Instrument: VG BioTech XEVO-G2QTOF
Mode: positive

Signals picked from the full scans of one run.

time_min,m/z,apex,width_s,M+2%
11.45,202.178,4.5e2,3,-
11.46,245.115,7.9e2,4,-
11.46,646.254,1.1e3,1,-
11.46,158.117,6.0e2,6,-
11.46,917.685,7.1e2,1,-
11.46,130.157,5.4e2,1,-
11.46,606.280,9.9e2,2,-
11.46,289.146,6.2e2,3,-
11.47,184.133,4.6e2,7,-
11.47,281.292,6.8e2,1,-
11.47,171.150,4.9e2,1,-
11.48,311.312,5.3e2,2,-
11.48,240.153,4.3e2,1,-
11.48,281.295,1.2e3,3,-
11.49,226.177,6.6e2,1,-
11.49,917.699,5.7e2,2,-
11.49,153.138,5.6e2,6,-
11.49,289.142,4.8e2,1,-
11.49,245.113,8.6e2,1,-
11.49,284.294,9.2e2,3,-
11.50,942.617,6.7e2,1,-
11.50,917.709,5.3e2,1,-
11.50,143.126,4.8e2,2,-
11.51,336.327,1.2e3,2,-
11.51,512.306,4.7e2,1,-
11.51,490.288,6.0e2,2,-
11.51,436.343,5.3e2,3,-
11.51,167.034,7.6e2,3,-
11.52,430.243,1.1e3,3,-
11.52,225.172,6.2e2,1,-
11.52,809.565,4.7e2,2,-
11.52,245.116,1.0e3,1,-
11.52,985.640,6.4e2,2,-
11.52,942.609,9.2e2,2,-
11.53,281.294,8.8e2,2,-
11.53,490.293,4.7e2,1,-
11.53,336.326,7.7e2,1,-
11.53,985.656,5.2e2,1,-
11.53,202.179,4.3e2,1,-
11.53,226.177,7.8e2,1,-
11.53,810.542,7.6e2,1,-
11.53,855.564,5.6e2,1,-
11.53,279.160,5.1e2,2,-
11.53,832.629,5.0e2,2,-
11.54,765.493,8.0e2,1,-
11.54,941.598,9.5e2,1,-
11.54,810.553,7.0e2,1,-
11.54,899.595,5.9e2,1,-
11.54,942.634,4.5e2,2,-
11.54,788.607,5.1e2,2,-
11.55,766.523,5.8e2,1,-
11.55,158.116,5.8e2,6,-
11.55,144.977,6.8e2,1,-
11.55,854.566,1.2e3,4,-
11.55,490.280,6.4e2,1,-
11.55,656.529,5.4e2,1,-
11.55,354.408,4.5e2,2,-
11.55,722.478,7.1e2,1,-
11.55,766.539,4.6e2,1,-
11.56,917.696,8.2e2,5,-
11.56,240.160,7.6e2,5,-
11.56,810.540,9.7e2,2,-
11.56,700.559,8.2e2,2,-
11.56,633.414,5.8e2,1,-
11.56,656.521,5.0e2,0,-
11.56,985.636,5.5e2,1,-
11.56,811.547,4.9e2,2,-
11.56,354.407,4.6e2,2,-
11.57,898.594,1.3e3,4,-
11.57,855.557,5.1e2,2,-
11.57,679.472,4.3e2,1,-
11.57,633.437,1.4e3,1,-
11.57,589.400,7.3e2,1,-
11.57,612.509,6.4e2,1,-
11.57,832.628,5.6e2,2,-
11.57,490.289,5.4e2,2,-
11.57,899.590,4.7e2,1,-
11.58,656.527,1.0e3,3,-
11.58,766.509,9.4e2,1,-
11.58,788.614,5.4e2,1,-
11.58,679.464,5.3e2,1,-
11.58,245.111,7.8e2,1,-
11.58,788.601,4.5e2,1,-
11.58,985.653,4.3e2,1,-
11.58,941.599,1.1e3,1,-
11.58,744.583,5.9e2,3,-
11.58,607.304,5.1e2,1,-
11.58,897.564,8.2e2,1,-
11.58,634.455,6.7e2,2,-
11.58,590.411,5.5e2,1,-
11.58,657.546,4.9e2,1,-
11.59,678.461,1.1e3,5,-
11.59,785.468,5.3e2,1,-
11.59,171.152,4.4e2,1,-
11.59,942.627,6.6e2,3,-
11.59,767.513,4.7e2,1,-
11.59,917.700,9.6e2,1,-
11.59,226.175,5.2e2,1,-
11.59,899.584,4.3e2,2,-
11.59,501.354,7.4e2,0,-
11.59,766.497,6.7e2,1,-
11.59,700.566,6.3e2,1,-
11.60,810.542,1.3e3,1,-
11.60,700.557,9.2e2,3,-
11.60,226.183,5.3e2,1,-
11.60,634.434,9.7e2,3,10
11.60,766.521,9.0e2,1,-
11.60,722.495,8.7e2,1,-
11.60,457.325,6.0e2,1,-
11.60,855.572,5.8e2,3,-
11.60,501.368,5.3e2,1,-
11.60,524.448,6.2e2,2,-
11.60,898.578,6.0e2,1,-
11.60,524.456,5.2e2,2,-
11.60,811.535,5.0e2,1,-
11.60,657.530,5.0e2,1,-
11.61,785.457,8.7e2,3,-
11.61,226.180,5.7e2,1,-
11.61,744.586,5.1e2,1,-
11.61,568.479,8.8e2,3,-
11.61,240.157,4.6e2,2,-
11.61,810.533,9.1e2,2,-
11.61,942.612,4.9e2,3,-
11.61,184.133,4.7e2,5,-
11.62,723.497,5.6e2,1,-
11.62,354.408,5.3e2,3,-
11.62,634.448,4.5e2,1,-
11.62,809.524,1.1e3,1,-
11.62,457.328,9.3e2,4,-
11.62,854.566,8.9e2,1,-
11.62,722.487,8.2e2,1,-
11.62,810.554,5.7e2,1,-
11.63,502.358,5.1e2,2,-
11.63,678.481,4.8e2,1,-
11.63,942.629,4.4e2,1,-
11.63,413.305,6.6e2,2,-
11.63,897.615,6.0e2,1,-
11.63,240.158,4.6e2,1,-
11.63,607.293,6.0e2,1,-
11.63,130.158,5.3e2,2,-
11.63,546.385,5.0e2,4,-
11.63,568.482,5.7e2,2,-
11.63,143.126,4.6e2,4,-
11.63,589.391,6.9e2,1,-
11.64,112.087,4.5e2,1,-
11.64,941.607,8.0e2,1,-
11.64,413.301,6.5e2,3,-
11.64,158.117,6.8e2,3,-
11.64,918.685,4.7e2,1,-
11.65,225.167,9.3e2,9,-
11.65,853.557,1.3e3,1,-
11.65,289.143,5.1e2,2,-
11.65,919.700,4.4e2,1,-
11.66,854.568,5.6e2,1,-
11.66,607.294,5.2e2,1,-
11.66,898.589,5.1e2,1,-
11.66,744.586,4.8e2,2,-
11.66,941.614,6.3e2,3,-
11.67,917.714,6.4e2,1,-
11.67,898.605,4.9e2,1,-
11.67,917.695,8.7e2,5,-
11.68,810.532,7.0e2,2,-
11.68,918.713,4.4e2,3,-
11.68,721.500,6.0e2,1,-
11.69,289.143,5.5e2,3,-
11.69,607.295,4.6e2,2,-
11.69,853.565,1.0e3,1,-
11.69,633.424,5.4e2,2,-
11.69,918.688,4.7e2,1,-
11.69,457.267,4.4e2,2,-
11.70,171.149,4.8e2,3,-
11.70,245.115,9.9e2,6,-
11.70,765.500,7.0e2,2,-
11.70,810.548,6.8e2,4,-
11.70,809.566,9.7e2,1,-
11.70,367.182,4.8e2,1,-
11.71,589.414,4.7e2,2,-
11.71,677.468,5.6e2,2,-
11.71,917.716,5.3e2,1,-
11.71,153.138,6.4e2,6,-
11.71,917.685,7.8e2,1,-
11.71,849.598,5.9e2,4,-
11.72,809.555,9.2e2,1,-
11.72,897.578,6.7e2,1,-
11.72,240.161,6.1e2,1,-
11.72,226.182,5.5e2,2,-
11.72,289.139,5.2e2,1,-
11.72,419.315,7.7e2,2,-
11.73,457.271,6.7e2,5,-
11.74,917.700,1.2e3,7,-
11.74,226.178,7.7e2,5,-
11.74,158.118,6.0e2,2,-
11.74,419.317,5.8e2,2,-
11.74,171.148,5.0e2,2,-
11.74,589.404,4.6e2,3,-
11.74,240.158,7.1e2,1,-
11.74,633.435,4.8e2,1,-
11.74,158.116,6.5e2,1,-
11.75,289.140,5.1e2,1,-
11.75,419.312,6.4e2,1,-
11.75,225.167,1.0e3,5,-
11.75,918.700,8.5e2,6,-
11.75,351.192,5.3e2,4,-
11.75,200.125,4.5e2,1,-
11.76,354.411,4.6e2,6,-
11.76,367.188,5.3e2,2,-
11.76,637.408,4.9e2,2,-
11.77,240.160,8.2e2,3,-
11.77,158.117,4.9e2,3,-
11.77,365.171,4.4e2,1,-
11.77,289.140,6.3e2,4,-
11.77,335.197,5.6e2,1,-
11.78,809.555,4.9e2,2,-
11.78,225.167,8.3e2,2,-
11.78,419.315,5.9e2,2,-
11.78,153.135,5.1e2,1,-
11.78,349.178,4.8e2,3,-
11.79,419.320,5.2e2,1,-
11.79,289.146,4.7e2,1,-
11.81,240.161,5.5e2,1,-
11.81,918.692,5.2e2,4,-
11.81,637.403,4.4e2,2,-
11.81,637.415,5.4e2,1,-
11.81,153.138,6.4e2,13,-
11.82,917.688,6.1e2,1,-
11.83,917.707,7.9e2,1,-
11.83,349.174,6.2e2,1,-
11.83,637.408,4.9e2,1,-
11.84,335.197,5.2e2,2,-
11.85,245.114,1.1e3,13,-
11.85,815.491,5.1e2,2,-
11.85,130.158,5.7e2,2,-
11.85,918.704,5.2e2,1,-
11.85,354.410,4.5e2,3,-
11.85,787.429,4.4e2,1,-
11.86,787.452,8.3e2,1,-
11.86,917.692,7.8e2,2,-
11.86,289.142,5.6e2,5,-
11.86,240.156,5.6e2,1,-
11.86,792.548,4.3e2,2,-
11.87,240.160,5.8e2,1,-
11.87,354.413,5.2e2,2,-
11.87,226.180,4.8e2,1,-
11.88,289.137,4.7e2,1,-
11.88,917.718,6.3e2,1,-
11.88,917.705,8.0e2,2,-
11.88,792.571,5.9e2,1,-
11.89,815.483,5.0e2,1,-
11.89,917.689,7.5e2,2,-
11.90,240.161,5.9e2,1,-
11.90,226.176,5.1e2,1,-
11.90,340.347,1.2e3,3,-
11.90,228.195,9.1e2,1,-
11.91,321.314,1.1e3,3,-
11.91,240.157,5.1e2,1,-
11.91,228.197,6.5e2,1,-
11.92,289.138,6.1e2,1,-
11.92,226.179,7.7e2,1,-
11.93,228.193,6.2e2,1,-
11.93,289.142,6.2e2,3,-
11.93,335.198,4.8e2,4,-
11.93,245.118,8.1e2,1,-
11.94,226.179,6.7e2,2,-
11.94,130.159,6.0e2,3,-
11.96,881.583,7.7e2,2,-
11.96,969.658,6.2e2,3,-
11.97,882.608,5.5e2,2,-
11.97,925.651,5.2e2,2,-
11.97,124.087,4.4e2,7,-
11.97,970.647,4.3e2,2,-
11.97,917.707,8.5e2,2,31
11.97,838.583,5.2e2,2,-
11.97,793.525,4.9e2,2,-
11.97,354.409,4.4e2,3,-
11.98,925.608,7.9e2,1,-
11.98,130.157,5.3e2,1,-
11.98,926.624,8.3e2,2,-
11.98,240.160,6.6e2,3,-
11.99,354.405,4.6e2,1,-
11.99,925.622,1.3e3,6,-
11.99,504.305,5.0e2,1,-
11.99,918.681,4.9e2,1,-
11.99,969.664,7.0e2,1,-
11.99,226.180,5.8e2,3,-
11.99,969.644,7.7e2,1,-
11.99,354.412,4.7e2,3,-
11.99,225.170,4.7e2,1,-
12.00,749.508,8.9e2,1,-
12.00,925.599,4.4e2,1,-
12.00,917.697,1.0e3,5,-
12.00,661.474,5.6e2,2,-
12.00,794.547,5.5e2,5,-
12.00,837.570,1.1e3,5,-
12.00,289.143,5.7e2,2,-
12.01,918.703,6.5e2,1,-
12.01,749.519,1.1e3,2,-
12.01,171.149,4.5e2,8,-
12.01,881.596,1.3e3,6,-
12.02,793.542,1.1e3,4,-
12.02,969.660,4.4e2,2,-
12.02,705.488,1.1e3,2,-
12.02,661.467,8.5e2,2,-
12.02,925.643,6.2e2,2,-
12.02,882.587,5.0e2,1,-
12.03,793.553,9.4e2,1,-
12.03,617.432,6.8e2,2,-
12.03,245.117,8.0e2,2,-
12.03,124.087,4.5e2,0,-
12.03,925.624,1.1e3,2,-
12.03,882.616,5.1e2,2,-
12.04,158.117,4.9e2,2,-
12.04,573.409,4.6e2,1,-
12.04,750.524,4.4e2,1,-
12.04,661.462,9.7e2,2,-
12.04,640.531,4.7e2,2,-
12.04,749.511,8.8e2,1,-
12.04,925.606,5.7e2,1,-
12.05,705.494,7.2e2,1,-
12.05,240.159,5.4e2,7,-
12.05,684.566,4.6e2,2,-
12.05,881.585,5.6e2,1,-
12.06,289.141,7.4e2,2,-
12.06,640.536,4.4e2,1,-
12.06,338.340,5.4e2,2,-
12.07,226.179,5.7e2,5,-
12.07,617.441,8.6e2,2,-
12.07,573.416,5.1e2,1,-
12.07,917.714,6.1e2,1,-
12.08,485.361,5.1e2,1,-
12.08,918.704,5.0e2,4,-
12.08,705.487,8.0e2,2,-
12.08,661.467,6.8e2,1,-
12.09,367.187,4.4e2,2,-
12.09,925.613,5.5e2,2,-
12.09,240.163,4.8e2,1,-
12.09,917.694,1.0e3,1,-
12.09,749.504,5.6e2,1,-
12.10,573.418,5.0e2,3,-
12.11,917.710,9.1e2,1,-
12.11,289.137,4.4e2,3,-
12.11,617.444,4.7e2,1,-
12.12,124.087,5.0e2,4,-
12.12,465.347,6.0e2,1,-
12.13,245.114,1.0e3,18,-
12.13,427.375,5.9e2,1,-
12.13,289.142,5.9e2,5,-
12.14,917.674,5.5e2,1,-
12.14,465.330,1.0e3,1,-
12.14,226.174,5.0e2,2,-
12.14,427.388,4.5e2,1,-
12.15,128.108,7.1e2,2,-
12.15,918.691,5.8e2,1,-
12.15,354.409,4.8e2,2,-
12.16,225.166,6.7e2,1,-
12.16,427.375,6.3e2,4,-
12.16,234.963,4.8e2,2,-
12.16,465.333,1.1e3,2,-
12.17,146.979,6.8e2,4,-
12.18,158.117,4.9e2,2,-
12.18,104.109,5.0e2,1,-
12.18,465.323,4.4e2,1,-
12.18,465.339,6.5e2,3,-
12.18,917.691,6.4e2,2,-
12.19,171.148,4.6e2,9,-
12.19,427.382,6.9e2,1,-
12.19,465.332,7.2e2,1,-
12.20,918.688,5.0e2,2,-
12.20,917.702,7.5e2,1,-
12.21,225.164,5.6e2,2,-
12.22,240.162,5.1e2,3,-
12.22,465.334,5.6e2,1,-
12.23,225.169,6.9e2,1,-
12.23,226.180,4.8e2,3,-
12.23,236.964,5.5e2,1,-
12.24,289.147,4.6e2,1,-
12.25,245.113,1.0e3,2,-
12.25,349.175,5.2e2,1,-
12.26,918.693,5.3e2,3,-
12.26,226.184,5.2e2,1,-
12.26,335.194,5.0e2,1,-
12.26,354.408,4.9e2,1,-
12.26,225.167,8.1e2,2,-
12.27,225.171,7.1e2,2,-
12.27,289.140,5.2e2,1,-
12.27,153.138,7.1e2,5,-
12.28,158.117,4.5e2,3,-
12.28,917.703,8.7e2,5,-
12.29,226.179,6.1e2,7,-
12.29,335.200,5.2e2,3,-
12.29,104.109,4.3e2,1,-
12.30,171.149,4.6e2,3,-
12.30,234.963,5.1e2,1,-
12.30,289.140,5.0e2,4,-
12.31,289.137,5.5e2,1,-
12.31,130.161,4.4e2,1,-
12.32,918.706,6.1e2,1,-
12.33,245.115,9.6e2,5,-
12.34,236.962,5.9e2,3,-
12.35,234.964,5.5e2,2,-
12.35,124.086,4.8e2,3,-
